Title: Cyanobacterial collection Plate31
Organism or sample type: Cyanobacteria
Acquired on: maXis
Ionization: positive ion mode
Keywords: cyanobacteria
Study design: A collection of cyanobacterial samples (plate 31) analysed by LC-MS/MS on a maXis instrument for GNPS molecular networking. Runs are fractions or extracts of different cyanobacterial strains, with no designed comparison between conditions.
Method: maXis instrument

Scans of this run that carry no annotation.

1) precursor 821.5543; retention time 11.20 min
98.920[4] / 118.121[4] / 165.062[4] / 174.143[4] / 175.960[4] / 200.951[4] / 226.949[10] / 227.961[4] / 245.121[4] / 275.134[4] / 321.227[4] / 352.890[4] / 362.916[4] / 430.917[5] / 442.425[4] / 483.315[4] / 514.176[5] / 515.268[5] / 523.328[4] / 529.776[4] / 695.444[4] / 727.479[4] / 753.531[5] / 799.324[4] / 817.574[4] / 818.579[5] / 819.581[4] / 821.553[100]

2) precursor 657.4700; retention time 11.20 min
119.083[5] / 121.096[5] / 130.158[5] / 133.083[6] / 145.098[5] / 228.951[5] / 250.878[5] / 252.880[7] / 277.175[6] / 303.244[6] / 320.867[8] / 321.237[5] / 350.255[5] / 358.225[6] / 364.263[6] / 382.946[6] / 512.386[5] / 524.825[6] / 545.364[5] / 592.826[5] / 622.873[5] / 640.444[5] / 654.116[7] / 654.487[5] / 655.403[5] / 655.462[6] / 655.893[5] / 657.470[100]

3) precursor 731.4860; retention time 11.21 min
130.163[7] / 148.906[7] / 155.878[7] / 161.114[6] / 245.741[5] / 255.127[6] / 269.031[7] / 288.944[6] / 298.927[6] / 363.276[6] / 430.912[6] / 431.199[5] / 457.220[5] / 494.112[7] / 512.377[5] / 540.087[6] / 541.109[6] / 548.454[6] / 648.468[6] / 660.437[6] / 665.485[6] / 665.587[13] / 688.022[8] / 727.469[8] / 728.527[9] / 729.578[9] / 729.655[6] / 731.484[100]

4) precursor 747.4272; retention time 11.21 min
159.004[4] / 164.010[4] / 203.038[4] / 336.927[5] / 357.180[3] / 447.901[4] / 466.209[4] / 488.268[4] / 502.411[4] / 507.366[3] / 518.227[3] / 523.236[4] / 611.226[3] / 627.755[4] / 667.628[4] / 679.434[11] / 680.436[4] / 693.348[5] / 694.344[4] / 703.867[3] / 709.381[100] / 710.381[31] / 711.040[4] / 711.384[32] / 712.380[4] / 743.502[5] / 744.517[4] / 745.542[10]

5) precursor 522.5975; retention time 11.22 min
140.973[3] / 148.978[3] / 184.889[8] / 195.003[3] / 213.102[3] / 231.187[3] / 262.136[3] / 270.315[4] / 296.280[3] / 318.862[2] / 320.018[2] / 357.146[3] / 376.261[3] / 379.208[4] / 399.808[3] / 418.083[3] / 456.309[3] / 456.930[3] / 489.306[3] / 500.944[3] / 513.363[3] / 516.651[3] / 519.364[3] / 519.486[4] / 519.823[3] / 520.345[3] / 520.589[4] / 522.599[100]

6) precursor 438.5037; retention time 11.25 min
149.138[4] / 191.103[5] / 212.979[5] / 214.860[5] / 217.940[4] / 218.084[4] / 231.081[4] / 242.252[4] / 243.285[6] / 256.874[5] / 270.236[4] / 305.288[4] / 310.831[4] / 321.854[4] / 352.089[4] / 369.215[5] / 371.171[11] / 385.039[5] / 392.376[3] / 393.205[4] / 393.382[5] / 435.346[9] / 436.225[6] / 436.308[4] / 438.502[100]

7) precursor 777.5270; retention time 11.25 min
91.111[3] / 117.160[4] / 183.119[3] / 199.148[3] / 244.152[4] / 246.184[4] / 333.152[4] / 352.900[3] / 361.169[3] / 386.329[3] / 390.207[4] / 430.920[3] / 444.322[3] / 497.306[7] / 497.354[5] / 519.263[3] / 523.327[3] / 526.805[3] / 580.934[4] / 627.409[3] / 669.406[3] / 680.476[3] / 686.219[3] / 693.994[3] / 698.931[3] / 747.936[3] / 762.583[4] / 777.527[100]

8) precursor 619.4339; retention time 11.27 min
130.158[1] / 133.092[1] / 182.976[1] / 185.120[1] / 211.099[2] / 223.169[2] / 231.232[2] / 242.931[1] / 251.846[2] / 280.183[2] / 293.183[1] / 315.720[2] / 343.224[2] / 352.780[2] / 438.214[1] / 497.301[1] / 500.938[2] / 506.884[1] / 507.291[2] / 519.408[1] / 523.239[1] / 548.283[1] / 550.625[1] / 556.558[1] / 591.404[2] / 598.433[2] / 617.417[4] / 619.431[100]

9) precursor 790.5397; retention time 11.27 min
107.964[10] / 158.966[9] / 190.065[10] / 192.081[9] / 198.133[10] / 200.953[8] / 226.948[17] / 239.140[15] / 256.170[16] / 257.179[17] / 260.131[9] / 279.092[9] / 294.937[10] / 325.215[10] / 364.893[10] / 367.238[9] / 377.117[9] / 466.346[16] / 466.379[10] / 488.310[93] / 489.316[23] / 515.894[12] / 522.770[10] / 589.171[9] / 707.411[10] / 788.515[9] / 788.575[17] / 790.536[100]

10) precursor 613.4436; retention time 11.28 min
147.104[7] / 158.958[7] / 194.108[8] / 213.128[9] / 213.160[9] / 226.956[8] / 241.192[8] / 270.121[7] / 270.980[8] / 272.180[9] / 303.238[9] / 305.152[8] / 308.198[7] / 326.213[7] / 331.207[7] / 363.252[7] / 412.036[8] / 429.715[8] / 450.092[7] / 484.425[9] / 487.404[8] / 498.882[7] / 507.292[7] / 576.394[14] / 577.414[9] / 603.854[7] / 611.415[12] / 613.444[100]

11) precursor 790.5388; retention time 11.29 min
119.089[5] / 130.157[6] / 197.025[6] / 226.947[15] / 236.120[5] / 239.145[8] / 256.170[12] / 263.141[6] / 376.227[6] / 388.804[6] / 408.343[6] / 434.311[8] / 435.305[7] / 466.334[23] / 467.315[9] / 469.331[7] / 488.311[100] / 489.314[44] / 489.378[5] / 490.321[6] / 491.302[7] / 576.418[5] / 786.617[9] / 787.480[6] / 787.575[12] / 787.627[7] / 788.615[8] / 790.538[92]

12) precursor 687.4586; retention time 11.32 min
158.965[11] / 172.123[9] / 187.140[9] / 226.952[8] / 227.141[8] / 242.101[10] / 269.896[10] / 334.257[11] / 342.214[7] / 358.221[10] / 359.205[10] / 383.288[9] / 424.258[9] / 443.395[7] / 466.400[8] / 470.320[10] / 519.327[8] / 570.862[7] / 578.280[9] / 640.216[9] / 650.941[9] / 683.507[14] / 684.481[18] / 684.588[9] / 685.439[41] / 685.488[19] / 685.566[9] / 687.462[100]

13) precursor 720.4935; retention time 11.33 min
146.118[20] / 187.107[18] / 218.087[21] / 220.779[20] / 226.957[26] / 228.152[30] / 242.910[17] / 303.215[21] / 380.934[18] / 410.342[17] / 441.206[33] / 447.906[29] / 462.271[18] / 469.302[18] / 480.391[20] / 482.378[17] / 486.422[28] / 488.435[19] / 515.887[28] / 565.085[19] / 586.488[26] / 642.151[17] / 700.426[18] / 716.452[21] / 716.540[23] / 717.469[38] / 718.477[42] / 720.488[100]

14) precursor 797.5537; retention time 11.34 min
113.101[6] / 122.927[6] / 159.120[6] / 191.106[6] / 193.051[6] / 211.018[7] / 224.068[7] / 226.951[11] / 301.195[7] / 320.869[6] / 329.241[6] / 365.114[6] / 446.978[6] / 462.866[7] / 509.560[6] / 525.838[6] / 566.904[6] / 593.286[6] / 660.823[6] / 664.935[7] / 678.475[6] / 744.914[6] / 793.544[6] / 794.592[8] / 795.473[7] / 795.536[10] / 795.579[9] / 797.559[100]

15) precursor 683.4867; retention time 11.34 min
133.007[9] / 178.144[8] / 199.126[7] / 216.269[8] / 226.956[8] / 235.135[8] / 237.785[9] / 242.938[7] / 245.080[7] / 357.255[8] / 358.223[7] / 362.921[8] / 396.884[7] / 405.836[7] / 428.169[7] / 431.223[9] / 433.296[7] / 469.337[10] / 485.303[8] / 515.245[7] / 526.656[7] / 566.880[7] / 589.733[7] / 660.692[7] / 670.339[8] / 680.484[10] / 681.448[14] / 683.488[100]

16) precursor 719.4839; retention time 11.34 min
118.121[11] / 151.148[10] / 152.048[13] / 158.963[11] / 161.137[10] / 226.949[19] / 263.122[10] / 333.276[11] / 357.209[14] / 376.222[11] / 407.859[11] / 439.257[10] / 447.906[12] / 467.287[10] / 470.174[10] / 530.348[11] / 560.860[10] / 583.874[11] / 635.387[11] / 686.951[11] / 689.457[10] / 702.858[12] / 715.464[23] / 716.467[20] / 717.464[30] / 717.503[24] / 717.546[15] / 719.487[100]

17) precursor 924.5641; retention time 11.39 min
140.049[8] / 226.955[40] / 294.939[9] / 303.980[9] / 305.175[9] / 317.383[8] / 336.154[8] / 377.189[8] / 392.738[8] / 499.273[9] / 521.257[13] / 522.259[11] / 555.231[12] / 571.236[8] / 588.235[13] / 629.223[10] / 755.498[8] / 799.556[14] / 800.567[9] / 860.480[8] / 881.555[8] / 915.829[8] / 920.618[8] / 921.528[9] / 921.673[10] / 922.010[23] / 922.995[13] / 924.564[100]

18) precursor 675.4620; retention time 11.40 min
118.121[12] / 122.011[9] / 146.118[12] / 146.150[10] / 156.137[10] / 158.964[12] / 257.217[10] / 258.130[9] / 259.254[11] / 274.171[11] / 274.244[11] / 322.177[11] / 361.277[12] / 362.930[10] / 401.929[9] / 430.919[10] / 440.210[9] / 541.838[11] / 563.329[11] / 589.440[10] / 605.480[17] / 606.331[9] / 611.094[11] / 639.706[11] / 642.946[10] / 651.422[11] / 673.517[10] / 675.461[100]

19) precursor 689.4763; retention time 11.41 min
141.056[1] / 142.084[1] / 186.051[1] / 198.131[1] / 216.922[3] / 237.111[1] / 263.130[1] / 287.171[1] / 357.192[1] / 362.912[1] / 404.243[1] / 459.274[1] / 473.838[1] / 481.555[1] / 519.239[1] / 557.013[1] / 569.891[1] / 578.345[1] / 612.517[1] / 685.485[2] / 685.592[1] / 686.446[3] / 686.528[2] / 686.952[1] / 687.456[2] / 687.509[2] / 687.568[1] / 689.478[100]

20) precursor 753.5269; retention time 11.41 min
183.088[6] / 219.100[7] / 226.950[9] / 227.973[7] / 243.945[7] / 250.869[6] / 276.993[6] / 289.147[6] / 291.164[6] / 328.001[6] / 339.127[7] / 442.284[7] / 447.914[8] / 515.893[6] / 516.431[6] / 571.274[8] / 605.527[8] / 694.396[6] / 709.380[30] / 710.390[23] / 711.378[17] / 712.395[10] / 749.519[7] / 750.504[11] / 751.491[16] / 751.548[11] / 751.608[7] / 753.533[100]

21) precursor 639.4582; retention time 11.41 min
108.084[8] / 137.008[7] / 141.127[7] / 226.952[10] / 280.238[7] / 283.254[7] / 295.237[6] / 311.296[7] / 332.235[6] / 334.295[6] / 347.019[7] / 371.151[7] / 393.156[7] / 399.256[7] / 405.272[8] / 515.373[7] / 527.311[7] / 527.407[7] / 554.371[7] / 559.731[7] / 569.453[6] / 570.409[6] / 599.398[8] / 612.950[7] / 637.166[6] / 637.530[9] / 637.668[7] / 639.460[100]

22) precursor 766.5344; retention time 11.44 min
158.964[18] / 159.959[9] / 181.102[8] / 226.949[35] / 239.137[9] / 253.181[9] / 256.168[31] / 262.042[9] / 301.133[9] / 326.218[9] / 334.185[11] / 362.920[10] / 388.861[8] / 434.305[13] / 466.330[18] / 483.385[10] / 488.318[46] / 489.321[25] / 490.107[9] / 491.360[8] / 498.902[10] / 500.379[10] / 633.422[8] / 763.519[15] / 763.965[8] / 764.515[11] / 764.622[17] / 766.544[100]

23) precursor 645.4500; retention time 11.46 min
121.017[4] / 137.007[5] / 159.112[4] / 204.119[5] / 218.923[5] / 222.144[5] / 239.100[5] / 260.877[5] / 331.255[4] / 363.184[6] / 389.206[5] / 528.341[6] / 533.367[5] / 534.324[5] / 558.947[4] / 567.837[5] / 575.026[5] / 581.405[5] / 586.305[5] / 626.956[6] / 636.500[4] / 641.218[5] / 642.347[5] / 642.548[6] / 642.919[5] / 643.419[7] / 643.472[5] / 645.449[100]

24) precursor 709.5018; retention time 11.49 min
132.986[4] / 147.111[4] / 158.960[4] / 194.119[5] / 216.107[4] / 226.950[11] / 303.960[4] / 353.269[4] / 358.254[4] / 373.238[4] / 378.238[4] / 396.934[4] / 405.261[5] / 429.260[5] / 433.232[5] / 439.230[4] / 455.329[5] / 460.414[5] / 468.288[4] / 474.398[4] / 475.290[6] / 475.408[4] / 544.482[5] / 630.397[5] / 646.443[4] / 702.986[5] / 707.480[7] / 709.499[100]

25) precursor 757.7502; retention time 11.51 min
94.859[6] / 148.124[6] / 161.905[6] / 173.111[4] / 200.907[5] / 226.945[9] / 235.134[5] / 270.082[5] / 311.087[5] / 352.828[4] / 374.208[5] / 390.369[100] / 391.370[36] / 393.297[6] / 424.400[5] / 431.924[5] / 447.305[5] / 485.305[4] / 632.537[5] / 652.270[5] / 689.919[6] / 694.831[5] / 736.877[5] / 737.110[5] / 752.879[5] / 753.530[6] / 754.630[5] / 757.750[10]

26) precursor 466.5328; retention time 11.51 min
107.966[7] / 130.164[8] / 216.107[6] / 226.942[6] / 242.285[7] / 259.120[6] / 297.194[7] / 329.228[6] / 345.409[6] / 350.000[7] / 368.385[5] / 368.658[8] / 368.902[5] / 369.399[6] / 374.736[6] / 390.368[22] / 463.298[7] / 463.379[5] / 464.277[7] / 464.358[6] / 466.533[100]

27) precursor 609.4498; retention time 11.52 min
141.150[9] / 146.115[8] / 155.145[9] / 200.949[13] / 226.936[7] / 311.926[8] / 333.238[14] / 334.241[14] / 357.200[8] / 359.213[25] / 370.130[7] / 371.150[7] / 372.335[8] / 391.351[8] / 402.848[8] / 403.240[9] / 415.813[9] / 443.241[9] / 496.497[8] / 530.520[8] / 544.458[8] / 577.336[9] / 606.488[7] / 606.885[8] / 607.419[10] / 607.523[15] / 607.876[8] / 609.443[100]

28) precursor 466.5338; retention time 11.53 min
216.164[7] / 226.946[6] / 242.279[7] / 262.884[6] / 332.176[6] / 376.129[6] / 384.361[6] / 390.376[7] / 423.320[6] / 443.065[6] / 463.297[6] / 464.330[4] / 464.366[8] / 466.535[100]

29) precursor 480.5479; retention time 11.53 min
205.128[6] / 211.044[6] / 228.232[6] / 243.942[7] / 253.178[7] / 257.005[7] / 314.696[7] / 344.871[7] / 395.074[7] / 413.283[6] / 416.396[6] / 478.279[8] / 478.557[6] / 480.550[100]

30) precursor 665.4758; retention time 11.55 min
158.994[2] / 226.950[4] / 227.956[3] / 259.172[2] / 277.175[3] / 296.186[3] / 299.184[2] / 351.387[2] / 371.089[2] / 371.246[2] / 379.936[2] / 399.206[2] / 416.777[2] / 452.324[2] / 465.206[2] / 485.228[2] / 498.904[2] / 553.348[2] / 603.244[2] / 606.520[2] / 641.530[2] / 643.523[2] / 651.753[2] / 660.246[2] / 661.233[2] / 662.452[2] / 663.461[5] / 665.475[100]

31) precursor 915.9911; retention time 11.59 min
113.098[6] / 175.109[5] / 226.949[14] / 243.942[5] / 244.948[6] / 344.813[6] / 390.383[9] / 394.400[25] / 395.401[9] / 416.375[6] / 417.393[8] / 518.400[7] / 521.393[6] / 522.272[5] / 522.593[100] / 523.593[38] / 524.598[11] / 528.508[5] / 575.263[5] / 576.261[6] / 591.252[8] / 592.238[6] / 621.384[6] / 634.277[7] / 635.270[6] / 636.287[18] / 639.277[6] / 913.608[18]

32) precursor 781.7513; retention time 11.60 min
105.070[7] / 158.963[7] / 188.799[8] / 202.108[7] / 226.940[6] / 294.940[7] / 302.099[6] / 320.855[8] / 359.272[6] / 362.920[7] / 378.884[7] / 388.353[9] / 389.354[10] / 390.363[10] / 394.401[20] / 396.177[6] / 416.381[100] / 417.384[22] / 418.403[6] / 446.883[8] / 531.271[7] / 553.364[7] / 574.346[6] / 634.842[6] / 747.961[8] / 777.508[7] / 778.501[8] / 779.506[12]

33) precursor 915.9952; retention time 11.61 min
146.956[9] / 235.152[9] / 264.162[10] / 393.792[9] / 394.398[12] / 395.403[10] / 519.293[9] / 521.393[20] / 522.595[100] / 523.599[43] / 524.600[16] / 525.424[10] / 578.293[9] / 591.255[26] / 592.261[9] / 593.287[9] / 607.255[13] / 634.270[10] / 635.284[16] / 636.272[19] / 637.301[13] / 658.389[9] / 765.408[10] / 869.556[12] / 870.557[14] / 872.553[10] / 913.481[11] / 913.581[15]

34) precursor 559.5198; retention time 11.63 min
145.095[7] / 146.118[8] / 165.091[8] / 207.081[8] / 249.124[8] / 303.222[11] / 306.283[9] / 337.792[8] / 341.191[8] / 348.368[9] / 352.907[7] / 353.797[8] / 362.918[8] / 368.368[10] / 390.679[9] / 394.413[9] / 405.137[8] / 455.440[10] / 460.393[7] / 493.137[9] / 516.495[8] / 526.320[8] / 551.340[8] / 554.260[10] / 556.465[11] / 557.389[15] / 557.596[10] / 559.515[100]

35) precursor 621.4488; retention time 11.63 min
176.977[7] / 207.187[6] / 216.919[6] / 226.959[12] / 270.959[6] / 271.172[7] / 311.281[6] / 336.911[6] / 350.812[7] / 367.177[6] / 369.052[8] / 369.205[10] / 416.980[7] / 417.028[7] / 488.864[6] / 499.259[7] / 504.476[6] / 554.400[6] / 557.417[6] / 563.420[7] / 565.093[7] / 578.423[6] / 615.111[6] / 617.463[6] / 618.450[7] / 618.510[7] / 619.466[7] / 621.446[100]

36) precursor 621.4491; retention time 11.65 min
147.123[4] / 163.144[4] / 183.119[4] / 195.094[3] / 211.154[4] / 226.956[4] / 244.105[6] / 274.987[4] / 284.820[3] / 306.251[3] / 311.297[6] / 340.357[4] / 341.199[3] / 347.243[4] / 369.201[35] / 370.250[4] / 400.241[4] / 507.310[3] / 509.310[3] / 554.378[4] / 579.405[4] / 584.499[4] / 584.879[6] / 592.349[5] / 604.437[4] / 609.640[4] / 618.873[3] / 621.445[100]

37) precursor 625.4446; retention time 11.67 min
120.859[2] / 125.059[2] / 207.884[2] / 226.945[3] / 235.129[7] / 257.103[2] / 279.178[2] / 311.295[3] / 335.688[2] / 354.192[3] / 354.891[2] / 369.056[3] / 369.204[100] / 370.206[20] / 371.208[3] / 583.407[2] / 622.444[6] / 625.444[72]

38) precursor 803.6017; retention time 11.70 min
117.089[6] / 136.084[6] / 147.116[6] / 226.068[6] / 226.955[19] / 227.954[5] / 270.989[7] / 281.174[6] / 374.824[7] / 379.920[6] / 397.883[7] / 430.911[7] / 472.268[6] / 498.888[14] / 531.561[6] / 566.873[7] / 567.898[6] / 581.289[7] / 598.988[7] / 602.389[12] / 602.432[6] / 624.361[6] / 655.936[7] / 698.483[6] / 734.497[7] / 736.003[6] / 800.555[10] / 803.600[100]

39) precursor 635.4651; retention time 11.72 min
158.963[45] / 185.892[8] / 186.066[8] / 225.073[8] / 226.805[10] / 226.949[48] / 253.187[8] / 263.997[11] / 264.269[8] / 311.286[8] / 312.303[9] / 333.240[33] / 334.242[21] / 362.923[32] / 363.920[14] / 377.249[10] / 400.360[9] / 406.348[9] / 430.916[26] / 431.912[12] / 498.909[9] / 499.909[8] / 503.011[9] / 612.562[11] / 632.495[9] / 632.964[8] / 633.421[26] / 635.461[100]

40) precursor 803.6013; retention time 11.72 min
140.057[9] / 158.968[12] / 221.006[9] / 222.076[9] / 226.951[51] / 301.222[8] / 330.245[8] / 362.943[9] / 375.180[9] / 409.226[10] / 410.430[8] / 412.922[8] / 430.911[22] / 524.829[8] / 528.282[8] / 535.294[8] / 566.882[8] / 602.516[9] / 603.426[8] / 634.869[8] / 666.402[8] / 678.499[8] / 740.525[10] / 760.381[8] / 780.989[8] / 799.603[11] / 801.625[9] / 803.600[100]

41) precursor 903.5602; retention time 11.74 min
158.966[15] / 226.951[54] / 362.931[22] / 369.979[11] / 394.401[20] / 395.411[14] / 409.222[11] / 494.270[11] / 503.245[21] / 504.250[12] / 511.259[11] / 537.250[14] / 538.254[31] / 539.267[13] / 565.240[22] / 566.896[12] / 581.213[19] / 592.239[13] / 607.255[21] / 608.289[11] / 625.261[43] / 634.878[11] / 770.875[15] / 883.697[11] / 886.578[15] / 900.565[15] / 901.570[28] / 903.559[100]

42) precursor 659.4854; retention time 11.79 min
173.127[3] / 184.890[3] / 205.147[2] / 207.139[2] / 243.950[2] / 260.087[2] / 263.132[2] / 264.122[2] / 279.229[2] / 308.291[4] / 362.919[2] / 374.275[2] / 385.188[2] / 394.394[2] / 396.341[2] / 410.302[2] / 430.909[2] / 436.696[2] / 452.524[2] / 456.837[3] / 465.971[2] / 478.500[2] / 524.833[2] / 549.315[2] / 551.336[2] / 600.452[2] / 655.586[2] / 659.484[100]

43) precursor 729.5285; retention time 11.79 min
158.957[7] / 166.183[7] / 170.971[7] / 236.140[8] / 252.872[7] / 259.125[8] / 275.269[8] / 320.869[9] / 321.861[9] / 436.313[7] / 523.163[8] / 524.823[12] / 529.404[8] / 554.880[10] / 617.711[8] / 661.449[7] / 685.435[61] / 686.439[100] / 687.450[27] / 688.433[17] / 722.018[8] / 725.603[7] / 726.481[11] / 726.566[11] / 727.470[9] / 727.624[14] / 728.026[8] / 729.531[43]

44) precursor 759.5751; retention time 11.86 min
216.919[5] / 219.091[6] / 226.951[8] / 289.014[5] / 302.149[4] / 328.208[6] / 329.240[4] / 351.201[4] / 417.269[5] / 430.933[6] / 431.272[5] / 483.296[4] / 502.329[4] / 522.593[4] / 530.352[5] / 552.327[5] / 629.090[4] / 655.555[5] / 657.651[5] / 659.188[4] / 673.532[7] / 674.557[4] / 685.435[8] / 692.469[5] / 727.219[4] / 742.601[5] / 757.537[6] / 759.574[100]

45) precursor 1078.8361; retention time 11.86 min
226.955[14] / 243.937[6] / 268.972[6] / 356.840[6] / 371.841[6] / 413.233[7] / 416.386[7] / 417.381[21] / 423.225[6] / 430.909[6] / 431.938[7] / 437.186[7] / 481.247[6] / 560.364[6] / 569.484[7] / 571.438[6] / 617.696[8] / 638.238[6] / 642.378[6] / 659.816[7] / 684.026[6] / 685.437[100] / 686.434[52] / 687.445[14] / 688.435[6] / 702.893[6] / 787.869[6] / 1078.825[22]

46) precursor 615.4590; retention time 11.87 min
157.100[5] / 173.054[4] / 197.084[5] / 215.976[5] / 217.151[4] / 226.949[5] / 261.803[5] / 264.211[8] / 307.189[5] / 311.937[4] / 362.934[5] / 390.203[4] / 402.318[4] / 405.374[4] / 410.088[5] / 445.250[4] / 454.333[5] / 459.843[4] / 465.937[4] / 503.346[6] / 504.352[5] / 513.069[5] / 568.292[4] / 613.331[4] / 613.426[4] / 613.491[5] / 613.551[4] / 615.458[100]

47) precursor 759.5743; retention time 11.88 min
95.063[5] / 129.985[4] / 243.947[4] / 312.303[4] / 320.859[3] / 422.906[4] / 430.929[4] / 431.752[3] / 448.292[4] / 488.874[4] / 491.963[3] / 495.279[4] / 496.241[4] / 556.850[4] / 589.075[4] / 677.816[4] / 685.125[4] / 685.434[8] / 686.559[4] / 689.484[6] / 692.506[4] / 718.396[4] / 755.018[4] / 755.418[4] / 755.534[6] / 756.519[6] / 757.541[4] / 759.574[100]

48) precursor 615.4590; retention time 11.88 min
67.896[4] / 135.081[4] / 158.966[4] / 172.115[4] / 181.107[4] / 201.088[4] / 226.959[6] / 228.213[4] / 251.168[5] / 256.240[6] / 345.148[4] / 352.829[4] / 384.255[4] / 387.245[4] / 405.270[4] / 427.227[4] / 428.141[4] / 504.356[4] / 519.046[4] / 531.361[4] / 571.414[5] / 587.419[4] / 612.346[4] / 612.440[4] / 612.492[4] / 613.339[4] / 613.492[6] / 615.458[100]

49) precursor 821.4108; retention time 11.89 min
157.100[9] / 157.165[8] / 160.133[9] / 161.081[9] / 161.109[8] / 162.114[9] / 186.134[8] / 193.150[8] / 243.177[8] / 431.921[9] / 466.341[9] / 476.339[11] / 479.371[8] / 480.880[9] / 488.355[9] / 538.264[9] / 565.379[9] / 681.435[8] / 682.436[12] / 685.433[100] / 686.442[20] / 687.438[13] / 688.451[12] / 785.987[10] / 817.557[13] / 818.431[9] / 819.575[12] / 819.592[19]

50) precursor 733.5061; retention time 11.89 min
130.158[9] / 175.126[9] / 181.952[10] / 193.125[9] / 200.956[9] / 226.945[11] / 243.944[9] / 280.161[10] / 293.927[9] / 350.918[8] / 369.883[9] / 396.912[9] / 427.272[9] / 430.913[18] / 460.198[9] / 463.886[9] / 464.984[8] / 495.251[9] / 496.259[9] / 518.353[9] / 665.572[9] / 665.760[9] / 667.562[10] / 677.458[8] / 688.445[17] / 689.409[9] / 730.539[12] / 733.499[100]

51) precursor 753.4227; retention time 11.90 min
124.997[8] / 149.097[8] / 156.138[12] / 226.950[11] / 294.927[8] / 312.296[7] / 358.232[8] / 362.932[11] / 391.285[9] / 445.367[7] / 455.296[7] / 471.322[8] / 481.373[8] / 511.388[9] / 518.982[7] / 525.312[7] / 591.226[7] / 681.446[13] / 682.413[16] / 682.455[10] / 685.433[100] / 686.441[33] / 687.434[15] / 709.385[22] / 710.362[7] / 711.386[20] / 749.411[7] / 749.518[13]
